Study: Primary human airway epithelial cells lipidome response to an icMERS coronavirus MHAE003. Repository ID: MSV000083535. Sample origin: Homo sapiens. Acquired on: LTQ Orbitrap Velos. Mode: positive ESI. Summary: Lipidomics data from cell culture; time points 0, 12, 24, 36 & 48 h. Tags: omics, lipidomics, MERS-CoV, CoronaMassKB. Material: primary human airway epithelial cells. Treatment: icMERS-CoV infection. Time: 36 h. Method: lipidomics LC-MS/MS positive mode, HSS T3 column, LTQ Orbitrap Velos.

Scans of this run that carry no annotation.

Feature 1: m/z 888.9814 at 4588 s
**above 40% of base peak** 888.9829
**10-40%** 300.3260 328.3574 356.3888
**below 10%** 268.2996 272.2949 282.3158 296.3312 310.3465 324.3625 338.3777 352.3935 384.4215 870.9724

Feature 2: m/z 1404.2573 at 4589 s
**above 40% of base peak** 1404.2443
**10-40%** 667.6165 888.9795 1160.2681 1268.3750 1297.0206
**below 10%** 148.0331 173.8854 181.9493 236.7867 247.1541 310.6711 316.0405 329.3972 707.3573 929.8523 1007.1492 1352.3762

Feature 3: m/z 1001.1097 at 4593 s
**above 40% of base peak** 1001.1027
**10-40%** 184.0735
**below 10%** 110.0229 129.1435 137.1329 140.1430 262.8664 265.8802 267.2155 439.3707 466.8069 481.3869 517.9819 621.8801 832.1901 832.4714 937.8835 981.5576

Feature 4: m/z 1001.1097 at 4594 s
**above 40% of base peak** 983.2941 984.3690
**10-40%** 943.2479 958.9065 965.3787 966.3611
**below 10%** 651.5472 680.1228 838.9991 903.3306 912.9744 939.5258 940.4060 941.1702 942.0627 957.3594 963.3074 969.8162

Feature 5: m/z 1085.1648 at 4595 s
**above 40% of base peak** 184.0732
**below 10%** 97.0991 106.9448 124.9996 333.6722 379.8618 1053.1755

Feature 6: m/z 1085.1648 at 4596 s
**above 40% of base peak** 1050.4490 1068.4807
**10-40%** 1032.4543 1067.4686
**below 10%** 802.9983 832.9581 833.8033 992.5669 1000.5798 1011.5078 1025.0343 1025.9030 1027.2721 1029.2994 1039.4495 1049.5653 1051.4297 1066.7830

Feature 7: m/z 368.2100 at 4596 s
**above 40% of base peak** 132.1619
**below 10%** 308.1908 310.2496 311.3230 351.4093

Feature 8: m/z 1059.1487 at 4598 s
**above 40% of base peak** 184.0732 201.1272
**10-40%** 1059.1542
**below 10%** 106.8898 173.0974 185.0749 201.0374 201.8698 219.1366 228.9146 249.0921 371.8454 474.4716 504.9287 783.8790 801.4196 899.1947 1008.4343

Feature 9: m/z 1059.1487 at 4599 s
**above 40% of base peak** 1043.4623
**10-40%** 1042.4686
**below 10%** 898.3789 906.2816 999.4894 1000.3705 1024.5280 1025.6196 1044.4099

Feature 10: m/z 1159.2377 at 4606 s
**above 40% of base peak** 1141.4882
**10-40%** 811.0083 1019.9749 1035.6223 1075.5956 1100.2339 1117.5632 1142.4696
**below 10%** 501.0971 558.7648 598.0406 787.1108 850.5188 916.6115 1015.3804 1059.0398 1116.6586 1138.0543

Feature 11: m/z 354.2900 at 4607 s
**above 40% of base peak** 103.1078 175.1933 337.3410
**10-40%** 336.2657
**below 10%** 267.1378 294.3304

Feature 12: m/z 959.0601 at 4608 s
**above 40% of base peak** 941.5294 942.3452
**10-40%** 646.9696 648.0050 940.7831
**below 10%** 924.3130 943.0377

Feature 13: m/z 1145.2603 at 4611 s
**above 40% of base peak** 892.9332 1086.2040 1089.4042 1090.4445 1127.1382 1127.7552
**10-40%** 639.5960 749.5413 847.3995 850.9822 885.5526 894.1438 1047.2158 1056.9475 1059.0559 1085.2747 1136.0192 1137.2451

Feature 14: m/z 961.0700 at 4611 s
**above 40% of base peak** 646.7217 647.7256 942.0547 961.0695
**10-40%** 352.3934 353.3974 648.7289 943.0553
**below 10%** 338.3796 632.7032 633.7096 650.7235 651.7200

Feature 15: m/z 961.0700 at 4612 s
**above 40% of base peak** 943.5925 944.2533
**10-40%** 648.1082 926.1978 942.4427
**below 10%** 577.9154 620.6763 902.9941 915.4286 925.4110 945.1487

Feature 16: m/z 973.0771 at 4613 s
**above 40% of base peak** 973.0733
**below 10%** 97.9298 173.9269 233.2407 267.9239 281.0182 295.2072 300.3269 350.1683 468.7335 605.0039 636.7700 660.7372 721.5361 777.7049 796.1470 835.8893

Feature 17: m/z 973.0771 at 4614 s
**above 40% of base peak** 956.4017
**10-40%** 954.5402 955.3051
**below 10%** 651.0227 670.8176 690.0215 705.7371 853.4097 893.2913 912.9968 914.0685 914.9495 930.0205 930.9907 937.6348 938.4048 939.3807 943.2369

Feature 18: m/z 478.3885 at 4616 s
**above 40% of base peak** 419.8527
**10-40%** 102.1280 304.9038 322.9148 360.8397
**below 10%** 95.0859 103.1310 109.1017 111.1174 119.1159 123.1178 129.0281 179.1778 263.9016 281.9118 337.2713 378.8612 418.8578

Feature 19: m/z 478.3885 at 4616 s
**above 40% of base peak** 460.5629 461.4648
**10-40%** 393.3731 420.4926 421.4749 435.7817 436.7677
**below 10%** 255.1740 281.2364 319.3465 361.0436 404.6595 415.1367 438.0056 442.4337 449.7582 450.6935 462.2773

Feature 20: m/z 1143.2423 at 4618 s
**above 40% of base peak** 1125.4955
**10-40%** 391.2983 780.9552 821.1443 891.9333 894.6204 1081.7310 1083.2780 1108.8135 1126.5691
**below 10%** 563.0189 608.5853 887.1311 915.2324 1061.5671 1084.2042 1086.3972 1107.8217

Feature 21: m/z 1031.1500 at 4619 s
**above 40% of base peak** 1013.3293 1014.3446
**10-40%** 797.9514 995.6892 1001.4991
**below 10%** 653.4500 794.9921 860.6599 906.7224 934.2576 947.2179 971.5332 973.9966 987.2421 988.4847 996.4058 1008.7954 1010.3896

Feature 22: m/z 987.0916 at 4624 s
**above 40% of base peak** 969.6365 970.3907
**below 10%** 675.0182 968.7017

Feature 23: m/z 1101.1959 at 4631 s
**above 40% of base peak** 1084.4799
**below 10%** 1048.5148 1066.4475 1082.5750 1083.5753 1085.2148

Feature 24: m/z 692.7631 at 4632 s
**above 40% of base peak** 538.7810
**10-40%** 604.8768
**below 10%** 539.4782 622.9476 674.9132 675.9233

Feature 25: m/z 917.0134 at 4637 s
**above 40% of base peak** 300.3260 356.3888 917.0145
**10-40%** 296.3312 338.3780 352.3937 899.0034
**below 10%** 282.3155 328.3576

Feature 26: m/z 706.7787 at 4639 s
**above 40% of base peak** 576.8818
**10-40%** 538.8698 548.8808 577.8457 578.8712 594.8748
**below 10%** 184.1362 552.8345 579.7255 618.9139 646.8008 648.8816 663.0392 688.8755 689.8896

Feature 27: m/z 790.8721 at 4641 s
**above 40% of base peak** 300.3260
**10-40%** 184.0733 338.3779 790.8745
**below 10%** 185.0771 282.3156

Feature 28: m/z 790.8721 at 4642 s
**above 40% of base peak** 605.7969
**10-40%** 773.1281 774.0598
**below 10%** 184.1655 536.9034 576.9341 591.7167 606.7375 637.0362 661.1729 697.3187 702.9802 730.8417 732.0259

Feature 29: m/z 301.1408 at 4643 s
**above 40% of base peak** 301.1414
**below 10%** 240.2321 244.1797 245.0780 255.2123 277.8260 282.3155 283.1667 283.2022 283.3163 294.8264

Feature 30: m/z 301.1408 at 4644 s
**above 40% of base peak** 241.2061 244.3099 284.3080
**10-40%** 179.1556 193.2311 195.1184 223.2757 224.2375 229.1341 245.1313 259.3078 265.2660 267.3239 269.3044 285.1985
**below 10%** 175.1318 219.2299 256.1776

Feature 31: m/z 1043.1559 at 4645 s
**above 40% of base peak** 1025.3436 1026.4531
**10-40%** 983.3407 1008.4236
**below 10%** 504.0770 510.5024 562.7052 784.5160 788.0852 791.4786 828.0311 945.3805 957.8555 958.7111 980.4502 997.3926 1007.6667 1020.2083

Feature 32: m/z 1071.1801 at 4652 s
**above 40% of base peak** 1071.1802
**10-40%** 184.0739
**below 10%** 154.0091 171.8045 190.8315 197.9706 220.2255 238.7527 266.2018 283.1355 356.8109 512.1671 622.4150 671.4588 690.1738 764.1104

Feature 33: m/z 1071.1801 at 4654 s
**above 40% of base peak** 1053.2480 1054.3810
**10-40%** 705.9507 782.9089 930.2368 986.2626 1012.2887 1028.2955
**below 10%** 356.8105 744.0144 759.0065 947.1703 958.3645 1011.3763 1025.0127 1035.9934 1036.6255 1055.1090

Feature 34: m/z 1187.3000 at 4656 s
**above 40% of base peak** 1129.4150 1169.5614
**10-40%** 694.7297 719.1909 769.1141 791.9412 838.2616 926.7909 986.5182 1007.8489 1091.3394 1102.3207 1127.4929 1132.4479 1143.8273 1157.5707 1160.0443 1167.1931

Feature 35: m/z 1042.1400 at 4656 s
**above 40% of base peak** 1042.1415
**below 10%** 95.0863 109.1011 109.8489 137.1333 143.1492 183.8031 280.3119 382.1370 463.7881 554.2122 557.3477 579.1490 673.3893 718.9517 875.2331

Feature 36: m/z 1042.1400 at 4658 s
**above 40% of base peak** 1024.2581 1025.4738
**10-40%** 998.9861 1006.3032 1007.2783
**below 10%** 491.6838 650.8206 705.9528 896.0012 909.0823 944.3636 968.2897 982.3911 983.4187 984.1606 996.7897 998.1993 1012.4460

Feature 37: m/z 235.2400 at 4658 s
**above 40% of base peak** 118.1419
**10-40%** 138.1233 193.1515
**below 10%** 175.2057 179.1910

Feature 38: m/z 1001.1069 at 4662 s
**above 40% of base peak** 983.2449 984.3071
**10-40%** 646.3271 940.7712 958.4603 966.2548
**below 10%** 237.2813 749.0010 817.1239 839.8837 897.7189 912.9297 916.4133 931.7462 939.6390 942.0054 971.1825 985.3290

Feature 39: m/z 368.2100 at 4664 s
**above 40% of base peak** 308.2857
**10-40%** 152.1916 153.1053 174.9564 200.1942 267.2293 287.3485 312.3814 317.7061 322.7557 331.8041 353.0396
**below 10%** 222.1907

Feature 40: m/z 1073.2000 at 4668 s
**above 40% of base peak** 1055.7059 1056.5354
**10-40%** 759.9457 988.0321 988.9342 1000.6428 1012.2935 1013.8264 1037.2992 1054.7229 1057.4014
**below 10%** 486.5797 497.7801 770.9034 969.5034 1010.5173 1042.2034 1047.3778

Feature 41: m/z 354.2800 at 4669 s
**above 40% of base peak** 103.1243 175.1325
**10-40%** 336.3430 337.3564
**below 10%** 175.8632

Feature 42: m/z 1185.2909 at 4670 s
**above 40% of base peak** 1167.6823 1168.6921
**10-40%** 308.9090 476.7054 540.7083 764.6433 906.1571 965.5403 981.4786 987.0730 1003.8076 1098.0439 1100.8219 1125.4409 1126.2852 1129.8513 1141.4509 1150.7020

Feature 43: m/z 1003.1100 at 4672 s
**above 40% of base peak** 985.3167 986.4161
**10-40%** 606.7519 661.1329 666.7284 721.9821 820.0125 876.8961 888.0146 918.1776 942.7748 944.1034 950.3436 959.1592 964.8696 967.1871 975.6036 994.2882

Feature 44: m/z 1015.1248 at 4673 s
**above 40% of base peak** 997.3400 998.3625
**10-40%** 735.7610 752.6953 820.2954 925.4259 929.7528 943.4110 955.3259 981.3768
**below 10%** 356.9413 433.4485 788.9243 870.1000 914.1720 927.2869 928.0869 979.3037

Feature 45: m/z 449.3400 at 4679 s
**above 40% of base peak** 431.4945
**10-40%** 364.1348 389.2930 391.3229 430.8647 432.4470 433.2452 440.2550
**below 10%** 279.2812 290.3426 291.2077 365.4307 369.2720 377.3546 387.4565 390.3407 407.4977 408.1906

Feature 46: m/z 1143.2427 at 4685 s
**above 40% of base peak** 1125.8167 1126.5247
**10-40%** 467.7128 808.9463 843.3690 891.9231 946.1545 1004.3596 1058.4972 1071.1586 1083.6134 1107.6080 1124.9449
**below 10%** 792.0024 1002.3679 1007.1112 1084.9113 1108.6807

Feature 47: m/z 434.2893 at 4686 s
**above 40% of base peak** 98.9844
**below 10%** 105.0223 106.9062 109.1011 127.9859 128.0280 161.9021 162.1526 169.8876 204.0948 222.1898 255.8636 321.9414 322.1410 378.1743 388.1960

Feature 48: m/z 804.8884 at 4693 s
**above 40% of base peak** 804.8909
**10-40%** 184.0732 300.3258 356.3887
**below 10%** 90.0193 120.9659 142.1231 189.2417 276.0171 296.3299 338.3755 352.3875 426.3937 435.8635 671.4172 680.6232 718.6377 761.5464

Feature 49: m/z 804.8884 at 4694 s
**above 40% of base peak** 357.3624 787.1123 788.0435
**10-40%** 651.0515 663.7578 680.9725 745.8693 746.9105 760.7781 761.8308 769.0498
**below 10%** 358.0237 549.8738 567.0201 619.8879 744.8295 770.1459 796.1543

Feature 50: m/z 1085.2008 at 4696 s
**above 40% of base peak** 1067.5610 1068.5408
**10-40%** 605.7760 802.7615 1000.1479 1001.0427 1025.2671 1026.1011 1039.5845 1049.9501 1050.5839 1055.5918 1066.5509
**below 10%** 832.9556 928.1967 990.2747 1027.3215 1041.8135

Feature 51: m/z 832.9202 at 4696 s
**above 40% of base peak** 184.0732 832.9224
**10-40%** 300.3257 338.3780
**below 10%** 97.1017 150.1158 185.0771 272.2958 282.3140 296.3312 299.0637 310.3463 328.3574 356.3860 744.8279 745.4681 747.5192 814.9122

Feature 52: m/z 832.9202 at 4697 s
**above 40% of base peak** 815.1383 816.1967
**10-40%** 355.3441 356.4319 577.1544 703.1125 745.3105 745.9690 747.8037 773.1210 773.8545 774.9542
**below 10%** 184.1763 281.2456 429.3268 679.0375 776.1150 817.1071

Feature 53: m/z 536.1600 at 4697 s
**above 40% of base peak** 149.0451 281.0514 299.0621 415.0369 476.8706
**10-40%** 167.0556 344.9771 359.0291 417.8579 503.1071
**below 10%** 221.0842 223.0637 239.0950 320.9196 341.0188 434.8608 451.8634 476.7596

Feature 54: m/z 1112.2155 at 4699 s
**above 40% of base peak** 1095.4374
**10-40%** 615.0327 752.4910 768.8318 813.2117 905.9310 971.2920 1025.5973 1028.3440 1071.2012 1077.4496 1078.5446 1081.6893 1096.3514
**below 10%** 299.3644 437.8112 857.3558 914.5322

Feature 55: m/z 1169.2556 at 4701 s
**above 40% of base peak** 1151.5803
**10-40%** 564.4978 789.8304 1081.3812 1109.5386 1110.4552 1152.5353
**below 10%** 856.3674 959.3983 986.2023 1098.4651 1113.3807 1120.5573 1123.5231 1131.5553 1134.8519 1137.5969 1153.4767

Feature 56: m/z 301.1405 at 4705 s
**above 40% of base peak** 283.3030 284.3179
**10-40%** 108.9737 123.1667 139.9960 179.1209 183.0367 217.1995 227.1563 245.2069 255.3024 265.1833
**below 10%** 151.0141 210.9532 224.0168 230.1252 258.2962 281.3284

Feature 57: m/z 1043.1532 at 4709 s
**above 40% of base peak** 1026.3926 1027.4849
**10-40%** 721.3162 783.9098 898.7782 957.7195 959.2360 959.9133 967.9589 984.2520 986.0071 987.5248 997.8258 1009.4974 1014.1575 1025.4225 1032.2130 1034.9814

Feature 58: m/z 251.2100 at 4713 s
**above 40% of base peak** 154.0351
**10-40%** 191.2209
**below 10%** 140.1312 152.1955 180.2175 180.9852 192.1950 193.2278 195.1834 209.1937

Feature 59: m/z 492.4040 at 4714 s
**above 40% of base peak** 407.2250 408.3098 432.3106 433.3185 434.4532 473.8420 483.9089
**10-40%** 156.0504 330.2689 359.4102 361.3745 394.7115 420.6663 435.5003 448.5224 450.3677 456.8548 464.6773

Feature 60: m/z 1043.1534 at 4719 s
**above 40% of base peak** 1025.3467 1026.3799
**10-40%** 790.6101 897.9495 1001.0063
**below 10%** 695.5958 703.4573 787.1743 791.4830 915.9415 927.4490 955.8501 957.7012 965.4697 982.2476 985.2128 1008.3571 1009.4938
